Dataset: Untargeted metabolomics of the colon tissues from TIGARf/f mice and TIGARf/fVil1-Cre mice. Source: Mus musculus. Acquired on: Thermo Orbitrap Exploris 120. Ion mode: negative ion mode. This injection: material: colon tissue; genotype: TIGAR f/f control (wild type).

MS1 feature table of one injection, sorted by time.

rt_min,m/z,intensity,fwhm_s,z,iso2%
0.46,489.358,1.0e6,4,-,-
0.46,373.274,1.0e6,4,-,-
0.46,344.207,7.2e5,3,-,-
0.46,423.239,6.9e5,2,-,-
0.46,361.242,6.4e5,2,-,-
0.46,243.992,5.8e5,1,-,-
0.46,769.503,3.8e5,2,-,-
0.47,253.051,1.2e6,2,-,-
0.47,283.061,1.1e6,2,-,-
0.47,187.088,7.5e5,1,-,-
0.47,174.056,7.0e5,2,-,-
0.47,534.307,5.9e5,2,-,-
0.47,464.278,3.8e5,1,-,-
0.47,315.254,3.4e6,4,-,-
0.47,162.982,3.2e6,1,-,-
0.47,325.202,3.0e6,5,-,-
0.47,470.299,1.9e6,3,-,-
0.47,248.133,1.9e6,2,-,-
0.47,235.137,1.3e6,2,-,-
0.47,275.144,7.1e5,2,-,-
0.47,438.216,5.3e5,2,-,-
0.47,761.581,5.1e5,3,-,-
0.47,591.463,4.5e5,1,-,-
0.47,759.564,4.2e5,1,-,-
0.47,605.442,3.9e5,2,-,-
0.48,131.071,3.6e6,2,-,-
0.48,329.107,3.0e6,2,1,-
0.48,183.139,2.9e6,3,1,-
0.48,221.155,2.9e6,2,1,-
0.48,227.165,1.5e6,2,-,-
0.48,343.285,1.1e6,4,-,-
0.48,607.458,5.1e5,3,-,-
0.48,742.539,4.6e5,2,-,-
0.48,205.123,4.0e5,2,-,-
0.48,309.171,1.5e6,3,-,-
0.48,345.210,1.2e6,3,-,-
0.48,272.096,1.1e6,2,-,-
0.48,141.017,1.1e6,5,-,-
0.48,271.109,9.6e5,2,-,-
0.48,441.301,8.2e5,4,-,-
0.48,538.323,5.2e5,3,-,-
0.48,220.147,5.1e5,2,-,-
0.48,911.640,4.7e5,2,-,-
0.48,342.264,3.9e5,2,-,-
0.48,243.197,2.9e6,3,-,-
0.48,225.008,1.5e6,1,-,-
0.48,215.002,1.2e6,1,-,-
0.48,234.974,1.1e6,1,-,-
0.48,844.406,9.0e5,1,-,-
0.48,403.285,6.6e5,3,-,-
0.48,338.180,6.1e5,3,-,-
0.48,287.023,5.4e5,1,-,-
0.48,344.244,5.1e5,2,-,-
0.48,606.341,4.4e5,2,-,-
0.48,237.186,3.9e5,1,-,-
0.49,301.057,1.3e6,2,-,-
0.49,287.169,1.3e6,2,-,-
0.49,99.009,1.2e6,2,-,-
0.49,403.096,1.2e6,2,-,-
0.49,417.300,1.2e6,3,-,-
0.49,316.257,9.3e5,3,-,-
0.49,387.101,8.5e5,2,-,-
0.49,472.219,7.0e5,3,-,-
0.49,475.333,6.6e5,3,-,-
0.49,221.122,5.8e5,1,-,-
0.49,491.374,5.5e5,3,-,-
0.49,425.306,5.2e5,2,-,-
0.49,385.259,4.7e5,3,-,-
0.49,363.217,3.4e5,2,-,-
0.49,502.325,1.3e6,2,-,-
0.49,477.358,1.0e6,4,-,-
0.49,596.393,8.9e5,4,-,-
0.49,680.487,6.6e5,1,-,-
0.49,664.381,6.3e5,1,-,-
0.49,514.263,5.1e5,2,-,-
0.49,234.117,5.1e5,1,-,-
0.49,377.290,4.6e5,1,-,-
0.50,169.123,1.7e6,2,-,-
0.50,608.393,1.7e6,2,-,-
0.50,273.007,1.7e6,1,-,-
0.50,109.030,1.4e6,2,-,-
0.50,606.378,1.4e6,3,-,-
0.50,610.409,1.3e6,2,-,-
0.50,72.993,1.3e6,1,-,-
0.50,377.235,9.4e5,2,-,-
0.50,978.679,7.3e5,2,-,-
0.50,181.123,6.2e5,2,-,-
0.50,415.285,4.0e5,3,-,-
0.50,213.150,3.3e6,2,-,-
0.50,245.049,3.0e6,1,-,-
0.50,485.327,2.8e6,4,1,-
0.50,487.343,2.7e6,2,1,-
0.50,538.351,2.0e6,2,-,-
0.50,652.456,1.0e6,1,-,-
0.50,349.201,1.0e6,3,-,-
0.50,952.663,9.7e5,1,-,-
0.50,229.181,9.5e5,1,-,-
0.50,556.304,9.0e5,3,-,-
0.50,626.346,7.7e5,4,-,-
0.50,636.425,7.7e5,2,-,-
0.50,427.321,7.3e5,2,-,-
0.50,882.523,6.6e5,2,-,-
0.50,515.304,6.0e5,1,-,-
0.50,505.353,5.9e5,7,-,-
0.50,499.306,5.8e5,4,-,-
0.50,251.165,4.1e5,4,-,-
0.51,883.534,3.1e6,2,1,-
0.51,203.002,2.9e6,1,-,-
0.51,341.196,2.9e6,2,-,-
0.51,834.528,2.5e6,2,1,22
0.51,215.165,2.5e6,2,-,-
0.51,533.289,2.5e6,2,1,-
0.51,557.289,2.4e6,2,1,-
0.51,287.223,2.1e6,3,-,-
0.51,563.347,2.1e6,2,-,-
0.51,810.529,1.8e6,2,-,-
0.51,559.304,1.8e6,2,-,-
0.51,833.518,1.7e6,2,-,-
0.51,604.362,1.6e6,2,1,-
0.51,263.129,1.5e6,1,-,-
0.51,504.273,1.5e6,2,-,-
0.51,585.352,1.4e6,3,-,-
0.51,463.343,1.4e6,3,1,-
0.51,461.327,1.3e6,4,-,-
0.51,583.360,1.2e6,2,-,-
0.51,786.529,1.2e6,1,-,-
0.51,273.134,1.1e6,1,-,-
0.51,497.288,1.1e6,2,-,-
0.51,403.249,1.1e6,2,-,-
0.51,566.383,1.1e6,4,-,-
0.51,505.257,1.1e6,1,-,-
0.51,638.439,1.0e6,1,-,-
0.51,237.150,1.0e6,3,-,-
0.51,203.144,9.7e5,1,-,-
0.51,535.304,9.0e5,2,-,-
0.51,530.289,7.9e5,2,-,-
0.51,235.134,7.1e5,3,-,-
0.51,479.264,6.8e5,2,-,-
0.51,557.321,2.4e6,7,1,-
0.51,847.609,2.4e6,1,-,-
0.51,910.617,1.9e6,2,1,-
0.51,485.291,1.9e6,2,-,-
0.51,481.257,1.7e6,2,-,-
0.51,884.602,1.5e6,2,-,-
0.51,561.331,1.4e6,2,-,-
0.51,846.550,1.4e6,1,-,-
0.51,297.134,1.4e6,1,-,-
0.51,155.108,1.2e6,2,-,-
0.51,251.129,1.1e6,1,-,-
0.51,181.160,1.1e6,2,-,-
0.51,299.186,1.0e6,2,-,-
0.51,492.346,9.8e5,2,-,-
0.51,477.322,9.0e5,2,-,-
0.51,267.160,6.6e5,3,-,-
0.51,167.108,6.4e5,2,-,-
0.51,395.243,6.0e5,2,-,-
0.51,387.275,6.0e5,2,-,-
0.51,475.306,5.3e5,3,-,-
0.51,138.588,5.2e5,3,-,-
0.52,460.283,3.6e6,2,1,-
0.52,528.309,3.3e6,2,1,19
0.52,912.633,3.1e6,2,1,-
0.52,187.134,3.1e6,2,-,-
0.52,487.306,3.0e6,2,1,-
0.52,393.065,2.6e6,1,-,-
0.52,271.207,2.3e6,1,-,-
0.52,185.118,2.2e6,2,-,-
0.52,466.294,2.1e6,2,-,-
0.52,863.604,2.0e6,1,-,-
0.52,199.134,1.9e6,2,-,-
0.52,450.299,1.8e6,1,-,-
0.52,540.367,1.8e6,3,1,-
0.52,381.264,1.7e6,1,-,-
0.52,206.086,1.7e6,1,-,-
0.52,373.259,1.6e6,2,-,-
0.52,283.191,1.4e6,2,-,-
0.52,98.514,1.3e6,1,-,-
0.52,211.134,1.2e6,2,-,-
0.52,339.253,1.2e6,2,-,-
0.52,381.191,1.2e6,1,-,-
0.52,781.562,1.2e6,1,-,-
0.52,828.576,1.1e6,1,-,-
0.52,225.150,1.1e6,3,-,-
0.52,339.181,1.1e6,1,-,-
0.52,422.267,9.1e5,1,-,-
0.52,317.034,9.1e5,2,-,-
0.52,479.337,9.0e5,2,-,-
0.52,379.248,8.7e5,5,-,-
0.52,606.902,8.5e5,3,-,-
0.52,141.092,8.4e5,2,-,-
0.52,281.176,8.3e5,3,-,-
0.52,335.186,7.6e5,3,-,-
0.52,201.113,7.4e5,1,-,-
0.52,631.349,7.3e5,2,-,-
0.52,269.176,6.9e5,5,-,-
0.52,931.616,6.7e5,2,-,-
0.52,865.619,6.7e5,1,-,-
0.52,433.296,6.5e5,4,-,-
0.52,447.311,6.5e5,2,-,-
0.52,449.290,6.3e5,3,-,-
0.52,409.296,6.0e5,2,-,-
0.52,855.501,5.9e5,2,-,-
0.52,494.325,5.7e5,3,-,-
0.52,629.333,5.6e5,1,-,-
0.52,393.241,5.3e5,2,-,-
0.52,445.296,5.1e5,3,-,-
0.52,297.207,4.6e5,3,-,-
0.52,257.176,3.6e6,1,-,-
0.52,254.013,3.5e6,1,-,-
0.52,405.264,3.3e6,2,1,-
0.52,526.315,3.0e6,2,1,-
0.52,371.207,2.9e6,1,-,-
0.52,134.047,2.8e6,1,-,-
0.52,367.248,2.8e6,2,-,-
0.52,504.310,2.8e6,3,-,-
0.52,359.280,2.7e6,2,-,-
0.52,438.299,2.5e6,2,-,-
0.52,371.243,2.4e6,3,1,-
0.52,345.228,2.4e6,1,-,-
0.52,189.129,2.4e6,2,-,-
0.52,597.305,2.0e6,4,1,-
0.52,177.092,2.0e6,2,-,-
0.52,397.187,2.0e6,1,-,-
0.52,449.327,1.9e6,2,1,-
0.52,451.306,1.8e6,2,1,-
0.52,403.270,1.8e6,2,-,-
0.52,489.322,1.7e6,2,1,-
0.52,227.129,1.7e6,1,-,-
0.52,271.155,1.7e6,1,-,-
0.52,201.150,1.6e6,2,-,-
0.52,290.143,1.5e6,1,-,-
0.52,301.202,1.4e6,1,-,-
0.52,296.082,1.4e6,1,-,-
0.52,343.212,1.4e6,4,-,-
0.52,270.117,1.3e6,1,-,-
0.52,872.601,1.2e6,1,1,-
0.52,229.145,1.2e6,1,-,-
0.52,637.352,1.1e6,2,-,-
0.52,435.251,1.1e6,1,-,-
0.52,551.255,1.0e6,1,-,-
0.52,844.570,1.0e6,2,-,-
0.52,427.262,1.0e6,2,-,-
0.52,255.160,1.0e6,2,-,-
0.52,397.259,9.4e5,2,-,-
0.52,498.262,9.2e5,2,-,-
0.52,369.264,8.7e5,3,-,-
0.52,245.176,8.6e5,1,-,-
0.52,271.191,8.4e5,3,-,-
0.52,947.610,8.4e5,2,-,-
0.52,367.212,8.2e5,3,-,-
0.52,975.641,8.2e5,3,-,-
0.52,881.519,7.8e5,4,-,-
0.52,361.205,7.1e5,2,-,-
0.52,299.223,7.0e5,5,-,-
0.52,383.243,6.6e5,3,-,-
0.52,438.262,6.3e5,2,-,-
0.52,159.103,6.2e5,2,-,-
0.52,423.275,6.2e5,2,-,-
0.52,323.223,6.1e5,2,-,-
0.52,365.233,6.1e5,2,-,-
0.52,241.145,6.0e5,7,-,-
0.52,550.316,5.9e5,2,-,-
0.52,534.356,5.4e5,2,-,-
0.52,521.348,5.4e5,6,-,-
0.52,191.020,4.6e5,2,-,-
0.53,522.283,2.6e6,2,1,-
0.53,401.164,2.6e6,1,-,-
0.53,473.289,1.7e6,2,-,-
0.53,570.341,1.5e6,3,1,-
0.53,595.289,1.3e6,4,1,-
0.53,503.338,1.3e6,2,-,-
0.53,621.305,1.2e6,2,-,-
0.53,465.285,1.1e6,2,-,-
0.53,466.330,1.0e6,1,-,-
0.53,586.336,7.7e5,2,-,-
0.53,377.200,6.1e5,2,-,-
0.53,377.269,4.9e5,2,-,-
0.53,495.332,4.7e5,2,-,-
0.53,424.247,4.7e5,2,-,-
0.53,619.348,4.6e5,2,-,-
0.53,420.251,4.6e5,2,-,-
0.53,393.228,4.1e5,2,-,-
0.53,619.289,3.3e6,4,1,-
0.53,129.092,9.4e5,5,-,-
0.53,359.270,1.3e6,2,-,-
0.53,80.965,8.0e5,2,-,-
0.53,409.236,6.8e5,4,-,-
0.53,505.313,6.7e5,4,-,-
0.53,248.080,6.6e5,2,-,-
0.53,610.409,4.4e5,8,-,-
0.53,609.397,3.7e5,5,-,-
0.54,359.189,3.4e6,2,-,-
0.54,93.035,2.7e6,2,-,-
0.54,571.289,2.6e6,4,1,-
0.54,636.349,1.9e6,14,-,-
0.54,443.171,6.5e5,2,-,-
0.54,255.124,6.3e5,3,-,-
0.54,668.324,5.1e5,1,-,-
0.54,303.218,4.5e5,2,-,-
0.54,641.464,4.0e5,2,-,-
0.54,171.103,1.3e6,12,-,-
0.54,115.040,4.8e5,2,-,-
0.54,601.326,3.9e5,2,-,-
0.54,277.217,3.8e5,7,-,-
0.54,219.077,3.8e5,1,-,-
0.54,298.130,3.6e5,5,-,-
0.55,1049.678,6.8e5,4,-,-
0.55,112.986,2.3e6,1,-,-
0.56,636.425,4.2e5,3,-,-
0.56,141.017,1.6e6,3,-,-
0.57,864.576,6.7e5,9,-,-
0.57,88.040,5.8e5,35,-,-
0.57,228.160,5.6e5,3,-,-
0.57,85.004,5.1e5,1,-,-
0.57,844.606,4.3e5,10,-,-
0.57,141.017,1.6e6,2,-,-
0.57,819.595,3.4e5,8,-,-
0.58,151.040,6.9e5,2,-,-
0.58,230.997,2.9e6,2,1,-
0.58,189.986,1.2e6,3,-,-
0.58,201.025,7.8e5,16,1,-
0.58,95.025,6.6e5,1,-,-
0.59,816.576,2.0e6,12,-,-
0.59,79.957,1.5e6,3,-,-
0.59,842.592,1.0e6,10,-,-
0.59,865.579,4.1e5,4,-,-
0.60,790.560,5.4e5,6,-,-
0.60,866.592,5.2e5,9,-,-
0.60,204.981,5.1e5,2,-,-
0.60,125.036,4.8e5,4,-,-
0.61,95.025,1.1e6,3,-,-
0.61,843.595,4.8e5,11,-,-
0.61,141.017,1.8e6,11,-,-
0.62,212.137,7.3e5,11,-,-
0.62,868.607,4.3e5,8,1,-
0.62,112.052,9.3e5,30,-,-
0.62,188.039,2.1e6,2,-,-
0.62,256.976,3.9e5,2,-,-
0.63,241.083,7.1e5,12,-,-
0.64,188.039,2.3e6,2,-,-
0.64,168.989,2.3e6,5,-,-
0.64,89.024,1.1e6,15,-,-
0.64,337.039,3.7e5,5,-,-
0.65,369.228,2.3e6,12,-,-
0.65,509.312,4.5e5,5,1,-
0.65,554.262,3.4e5,10,-,-
0.67,188.039,2.0e6,2,-,-
0.67,174.023,8.2e5,5,-,-
0.67,277.148,4.3e5,10,-,-
0.67,370.231,5.6e5,11,-,-
0.70,168.989,2.3e6,7,-,-
0.70,73.029,5.6e5,8,-,-
0.70,146.966,1.3e6,6,-,-
0.71,137.024,3.4e6,2,-,-
0.71,173.987,4.4e5,3,-,-
0.71,432.224,3.8e5,9,1,-
0.71,93.035,5.8e5,4,-,-
0.71,476.263,4.2e5,9,-,-
0.71,473.289,7.0e5,5,-,-
0.72,129.019,4.8e5,5,-,-
0.72,274.039,4.3e5,4,-,-
0.72,221.006,3.9e5,4,-,-
0.74,188.986,5.3e5,7,-,-
0.75,115.076,9.5e5,10,-,-
0.75,345.228,4.8e5,10,-,-
0.76,138.056,5.7e5,7,-,-
0.76,146.966,1.4e6,1,-,-
0.76,101.061,1.0e6,5,-,-
0.76,261.007,5.1e5,4,-,-
0.77,182.046,3.2e6,7,1,-
0.78,129.056,2.9e6,7,-,-
0.79,606.353,2.5e6,5,-,-
0.79,146.966,1.4e6,3,-,-
0.79,281.139,9.5e5,22,1,-
0.80,245.029,1.3e6,5,-,-
0.80,245.013,1.3e6,3,1,6
0.80,607.356,8.0e5,5,-,-
0.80,201.025,5.1e5,2,-,-
0.80,195.998,3.5e5,7,-,-
0.81,634.384,7.3e5,5,1,10
0.81,79.957,5.6e5,1,-,-
0.81,112.017,5.1e5,5,-,-
0.81,193.023,3.9e5,6,-,-
0.81,126.905,3.8e5,9,-,-
0.82,79.957,6.0e5,2,-,-
0.82,116.929,4.8e5,20,-,-
0.82,129.056,2.6e6,2,1,-
0.82,217.035,7.3e5,15,1,-
0.82,262.003,3.6e5,2,-,-
0.83,168.989,2.3e6,3,-,-
0.83,146.966,1.5e6,1,-,-
0.84,101.061,7.7e5,3,-,-
0.84,259.046,1.6e6,15,-,-
0.84,217.018,1.4e6,4,1,6
0.84,105.071,8.4e5,3,-,-
0.85,146.908,5.8e5,2,-,-
0.86,233.013,1.7e6,4,-,-
0.86,201.025,4.6e5,3,-,-
0.86,150.064,2.2e6,11,1,-
0.87,146.908,5.1e5,2,-,-
